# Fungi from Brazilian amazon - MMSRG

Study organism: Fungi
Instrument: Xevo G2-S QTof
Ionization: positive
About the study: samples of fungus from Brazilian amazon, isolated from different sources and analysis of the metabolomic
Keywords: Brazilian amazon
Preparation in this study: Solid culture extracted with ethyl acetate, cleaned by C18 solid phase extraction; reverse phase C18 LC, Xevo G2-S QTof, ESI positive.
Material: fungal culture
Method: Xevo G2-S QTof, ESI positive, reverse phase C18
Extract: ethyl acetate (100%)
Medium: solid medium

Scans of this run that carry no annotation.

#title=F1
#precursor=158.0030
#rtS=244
m/z (Th),rel. int.
102.013,36
102.035,69
109.066,22
110.020,32
111.022,39
111.041,34
115.055,23
120.024,58
123.081,33
125.987,52
127.076,100
128.953,20
130.008,39
158.004,32

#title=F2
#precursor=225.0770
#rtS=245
m/z (Th),rel. int.
102.015,43
102.036,100
109.067,42
110.021,58
111.022,83
118.068,43
123.084,38
125.989,81
127.077,79
128.064,45
130.009,62
136.060,39
191.073,55
225.079,78

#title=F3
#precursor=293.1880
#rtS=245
m/z (Th),rel. int.
120.082,100
121.087,6
135.081,2
135.119,3
146.119,18
151.112,2
191.073,8
194.119,36
207.068,3
237.077,3
237.087,3
253.069,2
255.095,13
256.098,2

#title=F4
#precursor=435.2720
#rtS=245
m/z (Th),rel. int.
120.082,20
136.066,14
160.137,31
164.108,86
168.104,18
194.120,25
196.135,21
212.131,46
230.141,100
231.143,16
238.147,15
277.196,45
286.168,18
351.230,33

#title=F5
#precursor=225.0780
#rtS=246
m/z (Th),rel. int.
105.035,62
105.071,37
113.025,53
119.051,31
131.051,57
135.082,38
147.046,99
148.053,38
151.077,30
163.077,91
175.041,60
179.072,35
207.068,96
225.079,100

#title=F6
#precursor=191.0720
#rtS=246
m/z (Th),rel. int.
103.056,21
105.035,40
105.072,32
107.051,42
113.025,35
119.051,20
123.082,16
125.061,23
131.051,18
147.045,23
148.053,16
151.041,100
176.049,24
191.073,76

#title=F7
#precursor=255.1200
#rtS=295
m/z (Th),rel. int.
102.033,100
105.068,38
109.062,81
110.019,53
111.018,63
111.079,48
115.052,67
118.064,31
120.021,53
125.059,40
125.981,32
128.060,32
135.040,56
139.073,38

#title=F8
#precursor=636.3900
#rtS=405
m/z (Th),rel. int.
162.075,6
276.267,5
294.276,6
408.305,14
420.306,26
421.311,10
438.317,100
439.322,29
456.328,50
457.330,14
600.368,10
618.379,13
619.382,6
636.388,5

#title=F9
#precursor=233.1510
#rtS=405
m/z (Th),rel. int.
109.100,6
119.084,3
131.083,4
145.100,5
147.116,4
159.113,5
177.089,12
187.145,17
189.162,24
191.176,3
215.141,22
216.143,4
217.156,10
233.151,100

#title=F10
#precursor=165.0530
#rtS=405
m/z (Th),rel. int.
103.053,96
109.064,22
115.053,25
117.067,20
119.045,50
120.049,16
120.057,17
121.064,33
127.052,18
137.057,26
140.061,26
145.060,30
147.043,100
153.066,38

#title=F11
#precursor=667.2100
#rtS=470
m/z (Th),rel. int.
511.140,8
529.151,33
530.155,12
547.162,88
548.165,32
549.168,7
589.173,100
590.176,41
591.179,10
607.183,31
608.186,14
631.184,6
649.194,8
667.205,89

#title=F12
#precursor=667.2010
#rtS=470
m/z (Th),rel. int.
365.102,3
391.083,5
469.123,3
483.146,4
511.141,19
512.144,6
529.152,34
530.155,11
547.163,100
548.166,38
549.168,9
589.173,27
590.175,10
607.184,6

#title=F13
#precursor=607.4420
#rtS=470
m/z (Th),rel. int.
103.087,54
123.080,41
129.066,46
130.050,68
140.107,26
147.076,50
152.071,15
157.097,32
185.092,59
197.092,16
214.118,20
232.129,21
303.269,100
304.272,23

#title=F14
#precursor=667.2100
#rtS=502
m/z (Th),rel. int.
511.140,37
512.143,11
529.150,75
530.154,32
547.161,22
571.160,13
589.172,100
590.175,39
591.178,9
607.182,25
608.186,10
631.183,21
632.186,10
649.193,19

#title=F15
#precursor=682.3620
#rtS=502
m/z (Th),rel. int.
134.060,57
230.103,39
337.275,93
338.279,30
511.142,81
512.145,32
529.152,98
530.156,37
547.162,20
550.295,23
568.306,64
569.310,22
589.174,100
590.178,30

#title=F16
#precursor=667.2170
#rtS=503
m/z (Th),rel. int.
121.063,27
365.098,33
391.076,94
392.080,21
465.128,17
469.123,18
483.138,52
493.122,63
494.126,29
511.133,100
512.135,39
529.143,49
530.146,18
589.164,43

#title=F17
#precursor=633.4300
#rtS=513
m/z (Th),rel. int.
124.999,2
232.133,3
247.131,1
275.240,1
369.209,1
493.260,1
589.242,1
615.357,1
615.382,1
615.421,3
616.392,1
617.379,1
617.401,1
633.432,100

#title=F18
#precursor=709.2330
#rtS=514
m/z (Th),rel. int.
111.021,3
511.149,6
529.161,10
571.171,7
589.183,57
590.187,19
591.190,5
631.195,34
632.198,16
633.201,5
649.207,35
650.209,15
673.206,5
709.229,100

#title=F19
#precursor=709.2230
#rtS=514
m/z (Th),rel. int.
165.059,5
391.091,5
511.152,38
512.156,12
529.163,42
530.167,14
571.175,15
572.178,7
589.187,100
590.189,36
591.193,9
631.198,35
632.201,15
649.208,10

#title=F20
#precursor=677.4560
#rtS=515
m/z (Th),rel. int.
102.035,15
111.039,2
123.050,2
232.133,9
301.253,2
428.321,2
469.269,5
470.271,1
659.445,100
660.344,1
660.448,47
661.450,11
662.448,3
677.455,66

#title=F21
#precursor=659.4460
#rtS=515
m/z (Th),rel. int.
214.120,7
232.132,100
233.135,13
283.142,8
301.256,39
302.258,7
359.299,9
428.320,15
429.322,8
513.371,10
641.436,8
642.436,6
643.473,9
659.444,73

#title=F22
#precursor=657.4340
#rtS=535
m/z (Th),rel. int.
102.036,4
110.022,3
111.022,4
112.020,1
232.133,4
301.255,1
357.283,1
426.310,4
427.316,1
511.363,1
639.425,3
640.422,2
641.440,3
657.436,100

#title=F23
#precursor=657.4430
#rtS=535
m/z (Th),rel. int.
214.124,11
232.135,93
233.140,11
301.159,14
301.260,43
357.288,37
358.290,10
398.314,10
426.310,36
427.314,10
511.366,25
512.370,10
642.432,10
657.439,100

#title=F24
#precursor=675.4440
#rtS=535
m/z (Th),rel. int.
232.133,4
301.261,2
357.287,1
374.317,1
426.308,3
427.313,2
511.362,3
639.426,2
657.436,100
658.440,46
659.440,16
660.439,5
660.462,2
675.448,97

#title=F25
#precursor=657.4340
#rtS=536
m/z (Th),rel. int.
102.035,13
111.022,17
214.121,14
232.133,89
233.134,11
301.157,14
301.258,43
357.284,38
398.312,12
426.308,34
427.311,13
511.361,27
642.425,11
657.433,100

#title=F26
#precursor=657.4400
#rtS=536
m/z (Th),rel. int.
130.051,14
147.078,42
155.084,20
214.121,23
215.107,16
232.132,100
233.192,28
301.256,75
302.261,17
329.288,14
357.283,50
398.311,16
426.305,31
511.360,15

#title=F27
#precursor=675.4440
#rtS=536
m/z (Th),rel. int.
107.085,22
130.052,81
147.079,100
147.118,29
151.079,23
155.083,50
156.067,65
157.102,20
173.096,29
232.132,41
233.193,31
301.258,82
303.272,52
373.279,27

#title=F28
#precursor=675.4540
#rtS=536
m/z (Th),rel. int.
232.133,5
374.313,1
426.307,4
427.309,1
444.316,2
468.242,3
511.362,1
639.423,2
641.431,2
657.434,100
658.435,56
659.437,16
660.431,8
661.429,1

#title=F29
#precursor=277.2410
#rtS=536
m/z (Th),rel. int.
105.073,13
107.089,44
109.104,32
121.103,56
133.101,18
135.121,42
145.103,16
147.118,12
149.027,100
149.140,13
150.028,15
161.142,13
165.131,15
235.175,15

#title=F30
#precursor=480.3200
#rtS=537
m/z (Th),rel. int.
102.036,19
107.089,4
109.103,8
111.042,2
111.119,3
121.103,8
135.118,8
149.133,4
155.012,7
265.256,4
308.300,22
309.304,6
339.294,100
340.298,25

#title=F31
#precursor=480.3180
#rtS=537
m/z (Th),rel. int.
107.086,32
109.102,64
111.083,17
111.118,22
121.067,21
121.102,75
123.119,25
124.016,14
135.120,63
149.134,21
155.013,36
308.299,100
309.301,18
339.290,34

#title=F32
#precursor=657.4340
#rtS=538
m/z (Th),rel. int.
232.134,3
301.149,1
357.273,1
357.282,2
426.305,3
427.314,2
428.318,1
511.362,1
511.379,1
639.420,1
640.434,2
641.437,4
642.432,1
657.430,100

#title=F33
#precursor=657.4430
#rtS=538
m/z (Th),rel. int.
214.121,13
232.131,100
233.117,32
233.136,12
283.145,11
301.255,32
357.282,24
358.284,9
398.309,10
426.304,37
428.320,16
511.360,22
513.371,11
642.423,20

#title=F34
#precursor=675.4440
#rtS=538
m/z (Th),rel. int.
155.083,57
156.067,68
173.092,40
209.193,65
232.132,57
233.115,100
247.133,26
284.128,32
301.257,42
302.259,27
303.273,51
357.281,30
376.326,25
444.316,26

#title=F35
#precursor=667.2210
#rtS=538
m/z (Th),rel. int.
121.066,46
189.057,21
365.106,20
391.086,59
392.088,16
455.154,16
465.138,20
483.149,34
493.134,50
494.137,19
499.144,29
511.145,100
512.148,37
529.155,18

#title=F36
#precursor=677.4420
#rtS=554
m/z (Th),rel. int.
147.075,10
156.065,24
170.117,9
173.092,17
175.070,12
214.119,10
232.128,42
303.267,100
304.270,23
358.308,12
359.294,17
376.319,28
513.366,11
531.381,10

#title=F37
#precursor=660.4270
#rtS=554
m/z (Th),rel. int.
101.070,27
103.087,30
123.080,40
129.065,33
130.050,100
147.075,96
156.064,49
157.098,31
183.076,30
191.178,39
212.128,25
232.128,77
289.251,34
301.252,24

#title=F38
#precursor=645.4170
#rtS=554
m/z (Th),rel. int.
101.067,1
112.076,1
123.076,1
130.052,1
232.127,2
589.162,1
602.405,1
603.410,1
628.392,1
629.408,1
638.850,1
639.313,1
645.418,100

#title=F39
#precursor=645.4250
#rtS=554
m/z (Th),rel. int.
214.117,17
232.127,58
283.140,14
289.251,32
345.282,8
363.286,8
414.300,9
499.350,7
511.136,7
627.410,10
628.396,27
629.396,10
630.408,14
645.418,100

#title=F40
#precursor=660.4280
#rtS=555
m/z (Th),rel. int.
103.087,33
107.086,28
121.101,25
123.079,33
129.066,33
130.049,100
140.108,22
147.076,91
156.065,49
157.096,21
186.074,21
191.178,25
232.128,49
289.252,24

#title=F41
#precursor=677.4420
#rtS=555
m/z (Th),rel. int.
232.130,1
284.123,1
303.265,1
366.186,1
376.320,5
377.320,1
659.406,2
659.435,2
660.423,2
660.447,1
661.430,1
677.446,100

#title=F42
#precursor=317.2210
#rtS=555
m/z (Th),rel. int.
121.102,19
137.096,26
163.075,46
163.112,15
165.091,49
213.125,16
229.122,55
230.127,17
243.138,20
257.190,14
281.189,46
282.193,12
299.200,100
300.204,22

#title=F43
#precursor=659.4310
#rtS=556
m/z (Th),rel. int.
111.018,38
123.078,27
129.064,37
130.048,70
147.075,100
157.096,25
183.075,26
185.090,24
191.177,32
212.125,42
214.116,24
227.198,25
232.127,66
659.427,33

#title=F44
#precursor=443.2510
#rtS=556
m/z (Th),rel. int.
105.034,2
123.117,2
134.095,5
135.116,2
149.130,3
155.010,36
177.092,2
183.041,100
184.044,6
194.117,9
224.105,8
243.210,7
261.220,15
262.225,4

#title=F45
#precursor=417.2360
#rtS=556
m/z (Th),rel. int.
105.069,60
107.086,49
109.102,70
119.085,66
120.080,25
121.101,25
123.117,14
131.084,14
133.101,35
135.116,26
145.100,25
147.115,19
155.010,100
162.090,16

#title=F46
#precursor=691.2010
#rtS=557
m/z (Th),rel. int.
391.077,7
469.124,21
483.140,21
484.143,7
493.124,12
511.135,100
512.138,35
513.140,8
529.145,14
571.155,32
572.157,13
589.166,10
631.175,34
632.180,13

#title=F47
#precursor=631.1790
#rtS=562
m/z (Th),rel. int.
511.136,2
512.139,1
553.144,1
571.156,3
572.159,1
573.134,1
631.177,100

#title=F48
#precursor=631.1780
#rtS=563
m/z (Th),rel. int.
511.136,2
512.139,1
555.125,1
571.156,3
572.157,1
573.133,1
617.420,1
631.177,100

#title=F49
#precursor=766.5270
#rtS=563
m/z (Th),rel. int.
133.086,7
177.112,5
291.232,4
631.180,25
632.184,10
673.192,31
674.194,10
691.202,37
692.207,13
749.505,25
750.509,14
751.223,11
752.223,4
766.531,100

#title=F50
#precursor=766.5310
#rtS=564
m/z (Th),rel. int.
631.179,1
673.185,1
691.198,4
692.204,1
733.211,2
734.213,1
749.503,1
751.219,38
752.222,15
753.226,3
766.527,100

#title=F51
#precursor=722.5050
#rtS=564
m/z (Th),rel. int.
131.069,3
133.085,10
175.096,3
177.111,6
221.138,3
265.164,2
291.231,6
335.257,4
631.179,9
661.448,2
705.476,43
706.479,19
707.481,6
722.502,100

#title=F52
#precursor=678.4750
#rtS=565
m/z (Th),rel. int.
121.064,69
123.079,26
133.085,97
147.079,46
149.096,22
156.065,54
165.090,20
173.091,20
247.204,100
248.207,27
291.230,49
303.267,60
304.270,42
589.166,27
